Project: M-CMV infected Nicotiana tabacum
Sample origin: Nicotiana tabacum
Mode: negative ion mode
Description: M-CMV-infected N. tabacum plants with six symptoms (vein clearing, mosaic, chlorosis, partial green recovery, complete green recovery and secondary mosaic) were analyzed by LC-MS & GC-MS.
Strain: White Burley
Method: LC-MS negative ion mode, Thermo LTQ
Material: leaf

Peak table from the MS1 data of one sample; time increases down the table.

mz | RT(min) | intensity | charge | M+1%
322.8 | 0.85 | 5.3e2 | - | -
90.3 | 0.87 | 2.7e3 | - | -
665.2 | 0.87 | 7.4e2 | 1 | 30
408.5 | 0.87 | 5.3e2 | - | -
310.9 | 0.88 | 3.8e3 | 1 | 23
204.1 | 0.88 | 1.5e3 | - | -
236.8 | 0.88 | 2.8e3 | - | -
309.2 | 0.88 | 1.2e3 | - | -
303.2 | 0.88 | 1.0e3 | - | -
296.4 | 0.88 | 9.2e2 | - | -
303.8 | 0.89 | 5.1e3 | 1 | 23
417.1 | 0.89 | 2.7e3 | 1 | 27
326.0 | 0.89 | 9.4e2 | - | -
276.1 | 0.89 | 5.7e2 | - | -
264.9 | 0.90 | 3.7e3 | - | -
310.3 | 0.90 | 1.3e3 | - | -
215.1 | 0.91 | 3.9e3 | - | -
318.1 | 0.91 | 8.1e2 | - | -
503.2 | 0.93 | 3.6e3 | 1 | 19
328.8 | 0.93 | 2.0e3 | - | -
936.6 | 0.93 | 1.2e3 | - | -
550.2 | 0.93 | 1.0e3 | - | -
665.0 | 0.93 | 8.2e2 | 1 | 27
351.1 | 0.94 | 7.9e2 | - | -
234.1 | 0.94 | 1.8e3 | - | -
350.1 | 0.94 | 6.6e2 | - | -
156.2 | 0.95 | 6.5e2 | - | -
536.2 | 0.97 | 1.3e3 | 1 | 28
382.1 | 0.97 | 7.2e2 | - | -
267.6 | 0.99 | 7.2e2 | - | -
296.2 | 0.99 | 6.6e2 | - | -
200.1 | 1.00 | 8.5e2 | - | -
252.1 | 1.00 | 5.8e2 | - | -
327.2 | 1.01 | 1.8e3 | - | -
243.1 | 1.02 | 1.9e3 | - | -
305.0 | 1.03 | 1.7e3 | - | -
320.1 | 1.03 | 9.0e2 | - | -
393.1 | 1.04 | 2.0e3 | - | -
342.1 | 1.04 | 8.2e2 | - | -
96.2 | 1.05 | 1.8e3 | - | -
392.2 | 1.05 | 8.2e2 | - | -
279.4 | 1.05 | 6.3e2 | - | -
293.1 | 1.05 | 6.2e2 | - | -
271.0 | 1.05 | 1.8e3 | 1 | 16
253.1 | 1.06 | 2.0e3 | - | -
204.1 | 1.06 | 1.4e3 | - | -
194.0 | 1.06 | 1.3e3 | - | -
493.1 | 1.06 | 8.5e2 | 1 | 39
326.5 | 1.06 | 8.5e2 | - | -
368.7 | 1.06 | 7.3e2 | - | -
477.2 | 1.06 | 7.2e2 | - | -
403.2 | 1.06 | 7.0e2 | - | -
302.8 | 1.07 | 4.8e3 | 1 | 16
197.0 | 1.07 | 4.7e3 | - | -
312.8 | 1.07 | 4.6e3 | 1 | 14
359.2 | 1.07 | 3.5e3 | 1 | 23
235.0 | 1.07 | 2.2e3 | - | -
249.1 | 1.07 | 2.1e3 | - | -
417.1 | 1.07 | 1.8e3 | - | -
404.1 | 1.07 | 1.8e3 | - | -
338.1 | 1.07 | 1.5e3 | 1 | 30
401.1 | 1.07 | 1.2e3 | 1 | 40
551.2 | 1.07 | 1.1e3 | 1 | 36
459.0 | 1.07 | 1.0e3 | - | -
215.1 | 1.07 | 1.0e3 | - | -
196.2 | 1.07 | 9.9e2 | - | -
331.0 | 1.07 | 9.5e2 | - | -
325.1 | 1.07 | 8.9e2 | - | -
371.1 | 1.07 | 8.4e2 | 1 | 34
236.1 | 1.07 | 8.3e2 | - | -
567.1 | 1.07 | 8.3e2 | - | -
535.1 | 1.07 | 8.0e2 | - | -
419.2 | 1.07 | 7.3e2 | - | -
701.3 | 1.07 | 6.7e2 | 1 | 19
347.1 | 1.07 | 6.4e2 | - | -
685.3 | 1.07 | 6.2e2 | 1 | 50
479.2 | 1.07 | 5.7e2 | - | -
405.1 | 1.08 | 2.4e3 | 1 | 22
245.0 | 1.08 | 2.0e3 | 1 | 23
308.1 | 1.08 | 2.0e3 | - | -
358.2 | 1.08 | 1.3e3 | - | -
206.1 | 1.08 | 1.2e3 | - | -
340.1 | 1.08 | 7.2e2 | - | -
397.0 | 1.08 | 6.2e2 | - | -
202.1 | 1.09 | 3.2e3 | - | -
312.1 | 1.09 | 1.3e3 | - | -
279.2 | 1.10 | 2.1e3 | - | -
373.1 | 1.10 | 4.2e3 | - | -
437.1 | 1.10 | 8.9e2 | - | -
342.1 | 1.10 | 5.4e2 | - | -
279.0 | 1.11 | 5.1e3 | 1 | 17
246.9 | 1.11 | 2.1e3 | - | -
439.2 | 1.11 | 8.1e2 | 1 | 40
433.3 | 1.11 | 5.4e2 | - | -
503.2 | 1.13 | 2.0e3 | 1 | 24
234.3 | 1.13 | 6.9e2 | - | -
259.1 | 1.14 | 1.0e3 | - | -
268.2 | 1.14 | 5.2e2 | - | -
137.0 | 1.15 | 3.7e3 | - | -
217.0 | 1.15 | 1.8e3 | - | -
